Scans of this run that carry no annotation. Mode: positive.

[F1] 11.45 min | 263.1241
(50.9627 0.15) | (69.0596 0.16) | (83.9619 0.19) | (129.1019 0.14) | (176.1847 0.17) | (181.0750 0.18) | (190.1440 0.17) | (191.0785 0.19)
(242.9857 0.14) | (253.8335 0.17) | (261.1438 0.17) | (261.2528 1.00) | (261.3160 0.13)

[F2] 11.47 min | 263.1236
(95.0831 0.10) | (107.1264 0.11) | (111.1358 0.10) | (126.0552 0.10) | (131.0660 0.09) | (178.2174 0.11) | (233.8946 0.11) | (243.1688 0.10)
(247.9998 0.13) | (261.1489 0.09) | (261.2545 1.00)

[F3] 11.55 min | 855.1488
(135.1797 0.09) | (159.0417 0.08) | (175.1158 0.08) | (202.8622 0.07) | (205.9504 0.09) | (227.0567 0.26) | (295.9866 0.07) | (363.0973 0.11)
(447.1115 0.08) | (448.1285 0.09) | (499.1368 0.12) | (517.5018 1.00) | (518.5105 0.24) | (519.5231 0.16) | (580.8256 0.10) | (652.1877 0.08)
(820.0101 0.08) | (853.5577 0.13)

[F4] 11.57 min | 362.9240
(63.9302 0.03) | (91.0181 0.03) | (157.0613 0.04) | (158.9566 0.03) | (159.0385 0.68) | (160.0401 0.04) | (161.0442 0.03) | (226.9249 0.03)
(227.0577 1.00) | (228.0869 0.03) | (229.0651 0.06) | (275.2498 0.04) | (341.1572 0.04) | (360.3115 0.04) | (360.3730 0.03) | (360.4125 0.10)
(361.3159 0.06) | (361.4041 0.08)

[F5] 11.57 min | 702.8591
(91.0215 0.09) | (157.0548 0.10) | (159.0395 0.39) | (219.0296 0.09) | (227.0578 0.93) | (295.0732 0.17) | (363.0950 0.17) | (431.1143 1.00)
(432.1147 0.16) | (433.1320 0.12) | (479.5031 0.10) | (499.1354 0.13) | (567.1696 0.21) | (617.6748 0.11) | (635.1806 0.11) | (699.3184 0.09)
(699.9599 0.09) | (700.0293 0.12)

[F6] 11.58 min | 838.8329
(159.0410 0.39) | (227.0567 1.00) | (299.2234 0.10) | (342.0477 0.12) | (354.0958 0.10) | (363.0999 0.19) | (431.1134 0.37) | (432.1146 0.13)
(499.1302 0.12) | (505.4964 0.11) | (522.8891 0.10) | (537.2117 0.10) | (563.6501 0.13) | (567.1487 0.44) | (635.1785 0.34) | (703.1873 0.39)
(757.9448 0.11) | (771.2113 0.14)

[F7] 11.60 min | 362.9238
(49.9877 0.04) | (75.9929 0.04) | (120.1502 0.05) | (159.0372 0.78) | (159.0691 0.04) | (160.0401 0.05) | (223.0750 0.04) | (226.9061 0.05)
(227.0553 1.00) | (243.2394 0.03) | (267.1903 0.03) | (302.9565 0.05) | (303.2962 0.04) | (321.2178 0.04) | (321.2749 0.03) | (328.3537 0.03)
(360.4079 0.06) | (361.3325 0.05)

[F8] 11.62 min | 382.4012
(108.0152 0.92) | (116.1256 0.73) | (122.0210 0.77) | (130.1047 1.00) | (148.0073 0.79) | (157.1590 0.88) | (159.0377 1.00) | (176.0403 0.94)
(227.0559 0.73) | (237.2808 0.75) | (244.0566 0.71) | (305.2790 0.79) | (309.2187 0.79) | (312.9828 0.87) | (340.4063 0.71) | (380.2048 0.67)

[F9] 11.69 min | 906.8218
(159.0353 0.12) | (227.0553 1.00) | (295.0787 0.08) | (363.0927 0.38) | (431.1173 0.19) | (499.1350 0.14) | (531.4847 0.10) | (531.6270 0.09)
(567.1584 0.10) | (576.5316 0.10) | (577.5043 0.10) | (581.4930 0.10) | (606.6244 0.09) | (623.6003 0.09) | (635.1705 0.14) | (703.1844 0.25)
(771.2019 0.27) | (904.9913 0.18)

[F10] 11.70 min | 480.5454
(159.0940 0.63) | (195.2322 1.00) | (227.0499 0.84) | (301.3575 0.63) | (321.3745 0.82) | (353.1883 0.75) | (363.1003 0.73) | (436.6868 0.93)
(437.3318 0.64) | (441.1620 0.75) | (441.3544 0.96) | (464.7322 0.57) | (477.7050 0.64) | (478.7102 0.73)

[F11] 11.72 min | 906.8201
(159.0372 0.28) | (162.1166 0.13) | (227.0541 1.00) | (295.0747 0.28) | (302.3089 0.11) | (363.0995 0.38) | (431.1140 0.17) | (499.1391 0.19)
(521.5135 0.16) | (534.4633 0.11) | (567.1408 0.12) | (631.5459 0.22) | (635.1757 0.38) | (636.1733 0.11) | (703.1810 0.19) | (771.2095 0.28)
(903.9644 0.16) | (904.9722 0.11)

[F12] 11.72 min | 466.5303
(159.0397 1.00) | (227.0575 0.50) | (228.0681 0.50) | (252.7443 0.52) | (353.4223 0.48) | (398.2548 0.41) | (398.7556 0.46) | (421.4222 0.50)
(431.1068 0.39) | (446.6528 0.40)

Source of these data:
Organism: Cyanobacteria
Acquired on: maXis
Preparation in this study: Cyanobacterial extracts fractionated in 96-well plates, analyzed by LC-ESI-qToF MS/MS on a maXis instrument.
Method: LC-ESI-qToF MS/MS, maXis
Title: Cyanobacteria
